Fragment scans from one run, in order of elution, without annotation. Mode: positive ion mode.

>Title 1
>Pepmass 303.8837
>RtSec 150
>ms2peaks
190.8728 (5)
202.0777 (100)
203.0849 (24)
208.8831 (31)
226.8936 (51)
280.8676 (40)

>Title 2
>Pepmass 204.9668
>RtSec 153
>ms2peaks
202.0777 (100)
203.0850 (22)

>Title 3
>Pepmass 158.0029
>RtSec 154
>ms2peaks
97.0075 (13)
106.9919 (18)
125.0025 (100)
148.0184 (7)
158.0028 (9)

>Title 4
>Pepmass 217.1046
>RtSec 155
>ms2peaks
202.0777 (100)
203.0835 (18)
217.1048 (87)

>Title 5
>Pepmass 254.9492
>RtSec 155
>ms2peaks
121.9664 (7)
123.9644 (10)
128.8647 (6)
187.9019 (8)
195.1379 (5)
202.0777 (100)
203.0839 (23)
208.8756 (4)
213.9226 (10)
231.8913 (15)

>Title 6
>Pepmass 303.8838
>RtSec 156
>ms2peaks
202.0777 (100)
203.0852 (23)
208.8831 (42)
226.8936 (58)
280.8676 (44)

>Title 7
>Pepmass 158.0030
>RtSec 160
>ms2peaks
97.0075 (12)
106.9919 (20)
125.0025 (100)
148.0185 (7)
158.0028 (10)

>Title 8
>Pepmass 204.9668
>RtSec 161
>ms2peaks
202.0777 (100)
203.0849 (20)

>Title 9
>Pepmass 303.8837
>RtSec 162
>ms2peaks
202.0777 (100)
203.0835 (17)
208.8831 (25)
226.8935 (45)
252.8729 (8)
280.8672 (25)

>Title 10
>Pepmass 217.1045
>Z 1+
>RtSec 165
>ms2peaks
202.0777 (100)
203.0859 (18)
217.1047 (97)

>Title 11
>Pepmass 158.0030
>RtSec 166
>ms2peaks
97.0075 (11)
106.9919 (20)
125.0024 (100)
148.0184 (8)
158.0027 (9)

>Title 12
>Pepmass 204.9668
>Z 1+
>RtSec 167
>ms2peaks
202.0777 (100)
203.0856 (23)

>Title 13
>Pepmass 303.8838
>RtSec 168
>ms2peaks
190.8724 (6)
202.0777 (100)
203.0839 (22)
208.8829 (39)
226.8935 (53)
252.8727 (6)
280.8675 (46)

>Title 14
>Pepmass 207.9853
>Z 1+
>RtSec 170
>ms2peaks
174.9851 (6)
184.9694 (70)
202.0777 (100)
203.0851 (21)
207.9852 (13)

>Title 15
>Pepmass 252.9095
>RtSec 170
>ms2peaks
121.9662 (23)
123.0805 (4)
126.8663 (6)
144.9821 (6)
185.9041 (16)
202.0777 (100)
203.0841 (17)
229.8931 (24)

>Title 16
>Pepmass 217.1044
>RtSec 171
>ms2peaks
121.1013 (4)
202.0777 (87)
203.0858 (21)
217.1048 (100)

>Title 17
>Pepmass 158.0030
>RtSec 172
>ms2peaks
97.0075 (12)
106.9919 (17)
125.0025 (100)
148.0186 (8)
158.0028 (10)

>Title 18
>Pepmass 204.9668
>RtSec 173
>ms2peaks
159.1172 (5)
187.1123 (4)
202.0777 (100)
203.0837 (20)

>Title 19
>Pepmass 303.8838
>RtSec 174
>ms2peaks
190.8720 (5)
202.0777 (100)
203.0834 (20)
208.8830 (29)
226.8935 (44)
280.8676 (37)

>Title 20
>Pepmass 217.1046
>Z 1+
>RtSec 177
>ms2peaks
202.0777 (100)
203.0851 (18)
217.1048 (95)

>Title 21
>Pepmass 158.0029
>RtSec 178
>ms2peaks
97.0076 (12)
106.9919 (19)
125.0025 (100)
148.0186 (6)
158.0028 (9)

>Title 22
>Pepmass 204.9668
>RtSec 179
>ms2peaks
176.9717 (4)
202.0777 (100)
203.0844 (18)

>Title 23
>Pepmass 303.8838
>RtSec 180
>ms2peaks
202.0777 (100)
203.0830 (18)
208.8829 (28)
226.8937 (46)
243.8672 (4)
252.8723 (5)
280.8677 (33)
303.8841 (5)

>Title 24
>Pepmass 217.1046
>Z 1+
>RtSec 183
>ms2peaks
202.0777 (100)
203.0849 (19)
217.1048 (72)

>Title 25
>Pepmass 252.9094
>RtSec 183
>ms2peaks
95.0856 (5)
121.9662 (19)
123.0803 (5)
126.8666 (7)
144.9823 (8)
185.9034 (16)
202.0777 (100)
203.0851 (20)
206.8774 (5)
229.8934 (24)

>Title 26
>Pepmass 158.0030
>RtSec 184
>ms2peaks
97.0075 (10)
106.9919 (33)
125.0025 (100)
148.0185 (7)
158.0028 (11)

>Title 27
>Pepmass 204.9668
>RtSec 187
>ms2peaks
114.9717 (5)
159.1169 (4)
176.9716 (5)
202.0777 (100)
203.0848 (17)

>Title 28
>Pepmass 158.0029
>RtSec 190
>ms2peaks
97.0075 (13)
106.9919 (19)
125.0025 (100)
148.0185 (8)
158.0028 (9)

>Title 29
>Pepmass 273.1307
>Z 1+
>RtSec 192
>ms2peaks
202.0777 (100)
203.0849 (23)
273.1310 (51)

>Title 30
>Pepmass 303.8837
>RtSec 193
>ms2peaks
202.0777 (100)
203.0828 (17)
208.8830 (27)
226.8934 (38)
252.8730 (7)
280.8677 (37)

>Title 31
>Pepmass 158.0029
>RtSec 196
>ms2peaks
97.0075 (11)
106.9920 (19)
125.0025 (100)
148.0185 (9)
158.0028 (8)

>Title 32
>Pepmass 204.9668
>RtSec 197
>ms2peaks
114.9720 (5)
159.1174 (5)
163.1116 (5)
187.1119 (6)
202.0777 (100)
203.0852 (23)

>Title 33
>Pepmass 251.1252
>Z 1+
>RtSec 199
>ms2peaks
123.0807 (6)
202.0777 (100)
203.0829 (18)
251.1256 (29)

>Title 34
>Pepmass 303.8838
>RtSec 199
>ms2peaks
202.0777 (100)
203.0842 (16)
208.8831 (20)
226.8935 (30)
252.8726 (6)
280.8675 (26)

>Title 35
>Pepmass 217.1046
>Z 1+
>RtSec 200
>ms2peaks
202.0777 (100)
203.0845 (20)
217.1048 (79)

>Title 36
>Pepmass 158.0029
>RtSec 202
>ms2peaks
97.0076 (12)
106.9919 (21)
125.0025 (100)
148.0185 (9)
158.0029 (9)

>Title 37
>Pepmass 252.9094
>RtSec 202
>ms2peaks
109.1012 (6)
121.9662 (24)
126.8667 (4)
185.9040 (14)
202.0777 (100)
203.0832 (19)
229.8936 (18)

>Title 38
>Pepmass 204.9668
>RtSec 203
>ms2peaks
159.1166 (4)
163.1115 (6)
202.0777 (100)
203.0852 (19)

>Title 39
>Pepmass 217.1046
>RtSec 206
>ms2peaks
202.0777 (97)
203.0852 (22)
217.1048 (100)

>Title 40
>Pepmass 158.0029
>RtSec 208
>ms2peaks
97.0076 (10)
106.9920 (17)
125.0026 (100)
148.0186 (10)
158.0029 (9)

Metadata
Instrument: Orbitrap Exploris 480
Run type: blank
Method: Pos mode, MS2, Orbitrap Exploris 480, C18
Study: DOM Interlab Ring Trial LCMS - Lab 26
